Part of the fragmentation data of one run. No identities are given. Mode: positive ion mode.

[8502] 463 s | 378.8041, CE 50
high [>50%]	62.8070,65.5915,66.7680,115.0228,124.9226,175.5182

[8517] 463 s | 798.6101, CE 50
high [>50%]	122.9243,124.9222,206.8862
mid [15-50%]	208.8844,292.8469
low [<15%]	294.8419,393.8689

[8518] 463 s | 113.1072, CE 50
high [>50%]	113.1072
mid [15-50%]	70.0652,96.0811
low [<15%]	84.0813

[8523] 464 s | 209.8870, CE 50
high [>50%]	51.5185,69.5825,88.2512,94.7429,181.6213

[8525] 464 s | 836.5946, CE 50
high [>50%]	122.9247,290.8466,561.8496
mid [15-50%]	89.0086,118.9678,143.0639,159.9585,185.0685,193.8775

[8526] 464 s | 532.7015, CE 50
high [>50%]	112.8960,234.1343,387.8114
mid [15-50%]	303.2856

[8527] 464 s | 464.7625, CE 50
high [>50%]	57.4824,68.4782,69.4118,86.8763,86.9569,175.4509

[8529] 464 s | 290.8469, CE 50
high [>50%]	122.9245
low [<15%]	105.8432,206.8860

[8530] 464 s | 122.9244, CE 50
high [>50%]	122.9247
mid [15-50%]	63.9528
low [<15%]	65.0416

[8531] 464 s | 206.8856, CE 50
high [>50%]	122.9245
low [<15%]	49.2930,74.8601,185.8675

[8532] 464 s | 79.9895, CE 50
high [>50%]	49.8056

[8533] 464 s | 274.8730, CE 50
high [>50%]	122.9250
mid [15-50%]	60.6581,82.1114,94.6803,112.6142,123.2194,138.2964

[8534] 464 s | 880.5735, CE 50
high [>50%]	122.9245,206.8859
mid [15-50%]	124.9227,290.8472,292.8466
low [<15%]	127.8820,208.8842,606.7105

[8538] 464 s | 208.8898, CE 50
high [>50%]	124.9224
mid [15-50%]	122.9246
low [<15%]	48.3143,56.4789,61.1538,66.7634,70.1840,140.3125

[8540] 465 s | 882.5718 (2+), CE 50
high [>50%]	206.8864,208.8843,290.8470,292.8462
mid [15-50%]	198.3735,263.7626,331.8875,426.7863,1689.6528

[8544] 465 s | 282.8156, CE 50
high [>50%]	52.2059,55.1388,79.6068,91.3468,114.8931,173.5533,194.9147,223.6677

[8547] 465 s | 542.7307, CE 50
high [>50%]	122.9244
mid [15-50%]	206.8857
low [<15%]	290.8468

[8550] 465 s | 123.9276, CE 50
high [>50%]	54.9728,58.0522,80.0081

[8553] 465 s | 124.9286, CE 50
high [>50%]	40.9612

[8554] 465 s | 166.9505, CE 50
high [>50%]	46.8570,47.2624,49.2644,55.4165,58.5548,78.0485,128.8815

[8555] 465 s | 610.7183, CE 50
high [>50%]	122.9252,126.9682,150.1851,375.2453

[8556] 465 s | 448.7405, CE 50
high [>50%]	55.0335,94.7613,116.4584,127.6603,139.3443,228.0979,391.1497

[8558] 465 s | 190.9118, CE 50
high [>50%]	45.5307,46.5415,48.5030,54.0415,56.5474,74.4512,106.7254,122.1322,172.7387

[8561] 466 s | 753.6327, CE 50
high [>50%]	94.0236,122.9245,133.9082,221.7510,427.9026

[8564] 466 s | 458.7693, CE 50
high [>50%]	122.9245
mid [15-50%]	206.8858
low [<15%]	50.8638,88.5382,97.8086,206.9091

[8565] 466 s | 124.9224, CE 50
high [>50%]	40.9612
low [<15%]	75.6659,77.1554,103.5871,105.4423,116.2851,124.9227

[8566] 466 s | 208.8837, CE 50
high [>50%]	122.9243,124.9224
low [<15%]	48.7748,95.2345,108.7847,164.4233

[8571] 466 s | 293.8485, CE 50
high [>50%]	51.3559,64.9214,69.1454,72.9268,80.5886,96.3989,113.7247,124.9226,230.5152,258.4008

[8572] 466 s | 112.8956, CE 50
high [>50%]	70.0654,96.0807,112.8960
mid [15-50%]	59.0672,96.0276

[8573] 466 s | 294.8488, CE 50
high [>50%]	124.9225
mid [15-50%]	122.9242,126.9209
low [<15%]	119.1656

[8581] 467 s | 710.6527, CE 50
high [>50%]	122.9244,206.8856
mid [15-50%]	290.8471
low [<15%]	90.9432

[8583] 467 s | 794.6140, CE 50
high [>50%]	122.9245,206.8857
mid [15-50%]	290.8472
low [<15%]	108.9006

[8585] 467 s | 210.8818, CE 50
high [>50%]	51.4615,55.9699,56.2082,62.7229,67.9685,88.3209,117.0372,126.5271

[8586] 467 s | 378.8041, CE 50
high [>50%]	57.3827,59.3053,59.7639,64.6255,68.7131,194.7314,228.4140

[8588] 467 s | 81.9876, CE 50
high [>50%]	40.9612
low [<15%]	41.2849,52.6362,63.1205,65.4376,69.9061,76.3810,80.4291

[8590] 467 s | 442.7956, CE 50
high [>50%]	122.9242,344.0984
mid [15-50%]	51.9354,65.7410,98.6353,256.4688

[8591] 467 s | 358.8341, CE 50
high [>50%]	53.9483,70.0430,71.0460,90.9194,122.9248,154.0720,331.2946

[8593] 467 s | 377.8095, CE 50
high [>50%]	55.4940,82.9409,85.2836,95.0768,195.9484

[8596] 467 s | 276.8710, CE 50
high [>50%]	50.0180,51.9789,57.9504,61.9671,64.8841,68.0052,72.0470,73.9840,95.0377,113.9994,120.8574,123.1590,131.0916,139.9040,144.9001,146.1239,160.0286,191.2410,216.0925,224.8128,226.8315,228.2798,246.2436,250.7539,258.0996,268.0482

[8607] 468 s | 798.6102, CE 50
high [>50%]	122.9247,124.9231
mid [15-50%]	94.7633,103.4796,106.6723,195.3495,213.7857,229.6192

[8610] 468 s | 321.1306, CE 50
high [>50%]	59.0421,66.6584,70.9035,71.9595,97.3040

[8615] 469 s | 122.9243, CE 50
high [>50%]	76.0944,80.0496,122.9248
mid [15-50%]	48.9819,56.9310

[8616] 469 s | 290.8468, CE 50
high [>50%]	122.9245
low [<15%]	115.1571,134.4724,143.8186,185.6276

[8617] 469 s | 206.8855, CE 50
high [>50%]	122.9244
low [<15%]	135.1609,161.0884,163.1139,179.0824

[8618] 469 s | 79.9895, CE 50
high [>50%]	41.6412,47.5838,50.7047

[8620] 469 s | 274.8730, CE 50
high [>50%]	122.9246
mid [15-50%]	73.9254,93.8012,197.6874,263.8848

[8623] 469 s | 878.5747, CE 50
high [>50%]	122.9243,206.8861
mid [15-50%]	290.8476
low [<15%]	104.7201,264.3446

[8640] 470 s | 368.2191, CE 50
high [>50%]	199.0368,219.2635,305.3116,359.8815

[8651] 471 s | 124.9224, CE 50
high [>50%]	40.9611
mid [15-50%]	107.0607

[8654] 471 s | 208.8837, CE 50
high [>50%]	46.7325,68.4020,90.9770,144.9847,187.3837

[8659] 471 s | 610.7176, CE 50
high [>50%]	110.9530,200.2582,297.3553,305.9790

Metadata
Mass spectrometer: Thermo Orbitrap Exploris 240
Run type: pooled QC
This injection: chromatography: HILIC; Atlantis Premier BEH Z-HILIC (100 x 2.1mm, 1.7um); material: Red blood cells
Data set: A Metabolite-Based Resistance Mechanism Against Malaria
